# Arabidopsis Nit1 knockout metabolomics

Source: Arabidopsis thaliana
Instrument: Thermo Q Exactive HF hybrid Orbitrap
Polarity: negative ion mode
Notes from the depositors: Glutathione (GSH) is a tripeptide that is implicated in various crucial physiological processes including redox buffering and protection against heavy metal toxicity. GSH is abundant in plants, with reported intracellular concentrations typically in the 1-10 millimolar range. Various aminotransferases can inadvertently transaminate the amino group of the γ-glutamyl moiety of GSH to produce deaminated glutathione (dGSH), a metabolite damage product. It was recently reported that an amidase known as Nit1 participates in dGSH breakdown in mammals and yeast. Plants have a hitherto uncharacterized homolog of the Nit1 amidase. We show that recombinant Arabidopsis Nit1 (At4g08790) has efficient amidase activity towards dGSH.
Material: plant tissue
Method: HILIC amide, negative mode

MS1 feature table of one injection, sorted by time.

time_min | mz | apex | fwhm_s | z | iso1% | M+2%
8.67 | 353.037 | 7.7e5 | 4 | - | - | -
8.67 | 99.008 | 7.7e5 | 5 | - | - | -
8.67 | 319.031 | 7.2e5 | 6 | - | - | -
8.67 | 291.036 | 5.1e5 | 6 | - | - | -
8.67 | 232.932 | 4.3e5 | 4 | - | - | -
8.67 | 359.062 | 3.6e5 | 5 | - | - | -
8.67 | 194.049 | 3.1e5 | 4 | - | - | -
8.67 | 261.025 | 3.1e5 | 4 | - | - | -
8.67 | 182.976 | 2.9e5 | 2 | - | - | -
8.67 | 325.114 | 2.7e5 | 3 | - | - | -
8.67 | 316.068 | 5.8e5 | 3 | - | - | -
8.67 | 358.064 | 4.9e5 | 3 | - | - | -
8.68 | 114.055 | 4.1e5 | 4 | - | - | -
8.68 | 85.028 | 4.0e5 | 6 | - | - | -
8.69 | 231.023 | 5.3e5 | 4 | - | - | -
8.69 | 286.974 | 3.6e5 | 5 | - | - | -
8.69 | 218.067 | 3.3e5 | 3 | - | - | -
8.69 | 233.030 | 3.3e5 | 3 | - | - | -
8.70 | 251.041 | 2.6e6 | 9 | 1 | 10 | -
8.70 | 129.018 | 1.6e6 | 4 | 1 | 8 | -
8.70 | 343.124 | 9.2e5 | 3 | - | - | -
8.70 | 321.142 | 8.9e5 | 2 | - | - | -
8.70 | 158.045 | 5.4e5 | 8 | - | - | -
8.70 | 202.035 | 5.3e5 | 7 | - | - | -
8.70 | 219.098 | 4.9e5 | 2 | - | - | -
8.70 | 227.115 | 4.9e5 | 2 | - | - | -
8.70 | 88.987 | 4.8e5 | 4 | - | - | -
8.70 | 280.104 | 4.0e5 | 8 | - | - | -
8.70 | 96.044 | 3.3e5 | 7 | - | - | -
8.70 | 272.066 | 2.9e5 | 3 | - | - | -
8.70 | 217.083 | 2.9e5 | 2 | - | - | -
8.70 | 237.084 | 2.1e6 | 3 | 1 | 7 | -
8.70 | 278.052 | 1.8e6 | 4 | 1 | 9 | -
8.70 | 242.052 | 1.2e6 | 4 | 1 | 4 | -
8.70 | 248.078 | 1.2e6 | 4 | 1 | 10 | -
8.70 | 193.035 | 1.1e6 | 6 | 1 | 5 | -
8.70 | 371.166 | 9.1e5 | 2 | - | - | -
8.70 | 516.205 | 8.6e5 | 3 | 1 | 24 | -
8.70 | 259.066 | 7.0e5 | 3 | - | - | -
8.70 | 175.085 | 3.1e5 | 3 | - | - | -
8.71 | 242.076 | 2.5e5 | 3 | - | - | -
8.73 | 91.002 | 1.9e6 | 7 | - | - | -
8.73 | 133.019 | 4.4e5 | 9 | - | - | -
8.73 | 161.045 | 5.9e5 | 5 | - | - | -
8.73 | 389.145 | 5.8e5 | 2 | 1 | 9 | -
8.73 | 267.072 | 5.5e5 | 2 | - | - | -
8.73 | 180.059 | 5.1e5 | 4 | 1 | 15 | -
8.73 | 405.108 | 4.2e5 | 3 | 1 | 24 | -
8.73 | 161.008 | 3.1e5 | 5 | - | - | -
8.73 | 162.076 | 2.5e5 | 3 | - | - | -
8.74 | 556.166 | 1.5e6 | 3 | 1 | 20 | -
8.74 | 101.023 | 7.4e5 | 3 | - | - | -
8.74 | 299.026 | 6.9e5 | 3 | - | - | -
8.74 | 477.113 | 5.6e5 | 3 | 1 | 14 | -
8.74 | 429.105 | 5.1e5 | 2 | - | - | -
8.74 | 507.157 | 3.9e5 | 3 | 1 | 25 | -
8.74 | 451.087 | 3.1e5 | 2 | - | - | -
8.74 | 72.992 | 2.5e5 | 5 | - | - | -
8.75 | 403.054 | 3.5e5 | 4 | 1 | 15 | -
8.75 | 133.042 | 3.3e5 | 3 | - | - | -
8.76 | 87.007 | 5.7e5 | 2 | - | - | -
8.79 | 254.015 | 3.0e5 | 8 | - | - | -
8.80 | 332.084 | 4.4e6 | 3 | 1 | 11 | 2
8.80 | 483.105 | 4.3e6 | 3 | 1 | 20 | 10
8.80 | 267.072 | 1.2e6 | 3 | 1 | 9 | -
8.80 | 101.023 | 7.7e5 | 2 | - | - | -
8.80 | 219.098 | 5.3e5 | 3 | - | - | -
8.80 | 435.136 | 5.0e5 | 3 | - | - | -
8.80 | 306.077 | 4.4e6 | 3 | 1 | 10 | 4
8.81 | 112.984 | 8.8e5 | 5 | - | - | -
8.82 | 163.060 | 4.0e6 | 4 | 1 | 6 | -
8.82 | 145.061 | 2.8e6 | 4 | 1 | 6 | 6
8.82 | 269.088 | 1.6e6 | 2 | 1 | 11 | -
8.82 | 89.023 | 1.2e6 | 3 | - | - | -
8.82 | 101.023 | 1.1e6 | 7 | - | - | -
8.82 | 193.035 | 9.7e5 | 4 | 1 | 7 | 12
8.82 | 341.109 | 9.0e5 | 3 | 1 | 12 | -
8.82 | 133.050 | 7.8e5 | 3 | - | - | -
8.82 | 87.007 | 7.5e5 | 4 | - | - | -
8.82 | 188.056 | 5.0e5 | 5 | - | - | -
8.82 | 119.034 | 4.6e5 | 4 | - | - | -
8.82 | 113.023 | 3.6e5 | 3 | - | - | -
8.82 | 377.086 | 3.4e5 | 5 | - | - | -
8.82 | 278.088 | 3.2e5 | 5 | - | - | -
8.82 | 223.046 | 2.4e5 | 5 | - | - | -
8.83 | 255.106 | 3.8e6 | 5 | 1 | 6 | -
8.83 | 131.045 | 3.7e6 | 3 | - | - | -
8.83 | 104.034 | 3.1e6 | 3 | 1 | 4 | -
8.83 | 118.050 | 7.5e5 | 3 | - | - | -
8.83 | 105.018 | 6.7e5 | 3 | - | - | -
8.83 | 154.998 | 4.3e5 | 6 | - | - | -
8.83 | 129.975 | 4.0e5 | 3 | - | - | -
8.83 | 75.007 | 3.6e5 | 3 | - | - | -
8.83 | 326.132 | 3.2e5 | 6 | - | - | -
8.84 | 171.006 | 3.7e6 | 3 | 1 | 3 | 18
8.84 | 387.115 | 4.1e6 | 4 | 1 | 15 | 3
8.84 | 112.984 | 9.2e5 | 5 | - | - | -
8.84 | 224.077 | 7.4e5 | 3 | 1 | 8 | -
8.84 | 100.039 | 4.2e5 | 3 | - | - | -
8.84 | 175.072 | 2.8e5 | 3 | - | - | -
8.84 | 160.061 | 2.7e5 | 3 | - | - | -
8.85 | 228.036 | 6.8e5 | 5 | 1 | 4 | -
8.85 | 201.135 | 4.8e5 | 4 | - | - | -
8.85 | 358.158 | 4.6e5 | 6 | - | - | -
8.85 | 224.068 | 2.8e5 | 4 | - | - | -
8.85 | 475.131 | 2.5e5 | 6 | - | - | -
8.86 | 212.041 | 4.3e5 | 5 | - | - | -
8.87 | 131.045 | 1.2e6 | 5 | - | - | -
8.89 | 146.965 | 2.8e6 | 6 | - | - | -
8.89 | 250.018 | 7.3e5 | 6 | 1 | 6 | -
8.89 | 254.015 | 5.2e5 | 4 | - | - | -
8.89 | 280.029 | 2.7e5 | 4 | - | - | -
8.90 | 317.055 | 2.8e6 | 2 | 1 | 10 | 5
8.90 | 217.992 | 1.3e6 | 3 | 1 | 5 | -
8.90 | 239.077 | 1.1e6 | 10 | - | - | -
8.90 | 112.985 | 5.0e5 | 3 | - | - | -
8.90 | 132.986 | 3.1e5 | 6 | - | - | -
8.90 | 431.034 | 2.9e5 | 4 | - | - | -
8.91 | 133.017 | 4.0e5 | 6 | - | - | -
8.91 | 133.042 | 2.7e5 | 7 | - | - | -
8.91 | 167.996 | 2.5e5 | 2 | - | - | -
8.91 | 406.121 | 1.3e6 | 2 | 1 | 13 | 3
8.91 | 299.100 | 1.2e6 | 3 | 1 | 11 | -
8.91 | 343.125 | 3.2e5 | 3 | 1 | 10 | -
8.91 | 164.056 | 2.8e5 | 3 | - | - | -
8.92 | 115.003 | 2.6e6 | 8 | - | - | -
8.92 | 134.017 | 1.8e6 | 9 | - | - | -
8.92 | 104.034 | 5.4e5 | 14 | - | - | -
8.92 | 133.007 | 2.5e5 | 7 | - | - | -
8.93 | 217.083 | 1.2e6 | 2 | 1 | 11 | -
8.93 | 469.089 | 1.0e6 | 2 | 1 | 19 | 10
8.93 | 243.018 | 9.8e5 | 3 | 1 | 7 | 5
8.93 | 168.980 | 5.8e5 | 9 | - | - | -
8.94 | 231.932 | 9.5e5 | 15 | - | - | -
8.94 | 78.958 | 5.5e5 | 1 | - | - | -
8.95 | 267.072 | 3.5e6 | 3 | 1 | 9 | 2
8.95 | 328.059 | 3.4e5 | 3 | 1 | 7 | -
8.95 | 330.068 | 3.3e5 | 3 | 1 | 5 | -
8.95 | 474.059 | 4.9e5 | 2 | 1 | 14 | -
8.96 | 78.958 | 1.5e6 | 4 | - | - | -
8.96 | 249.055 | 5.1e5 | 2 | 1 | 8 | 7
8.98 | 229.012 | 4.1e5 | 6 | 1 | 4 | -
8.98 | 229.083 | 3.0e5 | 4 | 1 | 7 | -
8.98 | 323.029 | 1.9e6 | 4 | 1 | 10 | 3
9.01 | 410.061 | 4.6e5 | 2 | 1 | 15 | -
9.02 | 485.164 | 2.2e6 | 2 | 1 | 20 | 3
9.02 | 128.034 | 1.9e6 | 6 | - | - | -
9.02 | 115.003 | 1.8e6 | 2 | - | - | -
9.02 | 224.067 | 9.6e5 | 2 | 1 | 11 | -
9.02 | 507.146 | 6.2e5 | 2 | 1 | 20 | -
9.02 | 113.034 | 5.2e5 | 3 | - | - | -
9.02 | 264.060 | 4.7e5 | 3 | 1 | 11 | -
9.02 | 566.115 | 2.7e5 | 3 | 1 | 30 | -
9.02 | 438.137 | 2.5e5 | 3 | - | - | -
9.02 | 480.147 | 2.4e5 | 2 | 1 | 9 | -
9.02 | 327.056 | 3.0e5 | 3 | - | - | -
9.02 | 472.082 | 2.5e5 | 3 | 1 | 18 | -
9.03 | 276.073 | 3.8e5 | 4 | 1 | 15 | -
9.05 | 147.029 | 1.4e6 | 4 | - | - | -
9.05 | 280.028 | 2.9e5 | 2 | - | - | -
9.06 | 391.110 | 6.5e5 | 3 | 1 | 13 | -
9.06 | 433.120 | 4.2e5 | 3 | - | - | -
9.06 | 228.996 | 2.9e5 | 4 | - | - | -
9.06 | 87.007 | 7.6e5 | 2 | - | - | -
9.06 | 91.058 | 7.2e5 | 1 | - | - | -
9.06 | 75.007 | 7.0e5 | 2 | - | - | -
9.07 | 91.002 | 1.8e6 | 4 | - | - | -
9.07 | 203.067 | 4.3e5 | 7 | - | - | -
9.07 | 403.055 | 2.5e5 | 3 | - | - | -
9.08 | 287.050 | 3.7e6 | 3 | 1 | 11 | 2
9.08 | 305.045 | 3.1e6 | 5 | 1 | 9 | -
9.08 | 147.029 | 2.9e6 | 2 | - | - | -
9.08 | 166.974 | 2.2e6 | 2 | - | - | -
9.08 | 134.016 | 1.8e6 | 6 | - | - | -
9.08 | 307.115 | 1.7e6 | 3 | 1 | 15 | -
9.08 | 134.042 | 1.5e6 | 2 | - | - | -
9.08 | 91.058 | 1.4e6 | 2 | - | - | -
9.08 | 251.041 | 1.3e6 | 4 | - | - | -
9.08 | 275.041 | 1.3e6 | 4 | 1 | 10 | -
9.08 | 78.958 | 1.1e6 | 3 | - | - | -
9.08 | 129.018 | 1.0e6 | 4 | - | - | -
9.08 | 163.024 | 9.3e5 | 3 | - | - | -
9.08 | 234.025 | 8.9e5 | 3 | - | - | -
9.08 | 278.052 | 8.7e5 | 3 | - | - | -
9.08 | 175.024 | 7.1e5 | 4 | - | - | -
9.08 | 209.030 | 6.6e5 | 4 | - | - | -
9.08 | 88.987 | 6.5e5 | 2 | - | - | -
9.08 | 118.997 | 5.6e5 | 3 | - | - | -
9.08 | 290.069 | 5.2e5 | 3 | - | - | -
9.08 | 415.055 | 5.1e5 | 2 | - | - | -
9.08 | 177.040 | 5.0e5 | 5 | - | - | -
9.08 | 385.045 | 5.0e5 | 3 | - | - | -
9.08 | 335.026 | 4.9e5 | 4 | - | - | -
9.08 | 218.012 | 4.7e5 | 4 | - | - | -
9.08 | 130.196 | 4.0e5 | 2 | - | - | -
9.08 | 241.047 | 4.0e5 | 5 | - | - | -
9.08 | 133.901 | 3.7e5 | 2 | - | - | -
9.08 | 105.018 | 3.7e5 | 5 | - | - | -
9.08 | 100.932 | 3.4e5 | 15 | - | - | -
9.08 | 291.036 | 3.3e5 | 4 | - | - | -
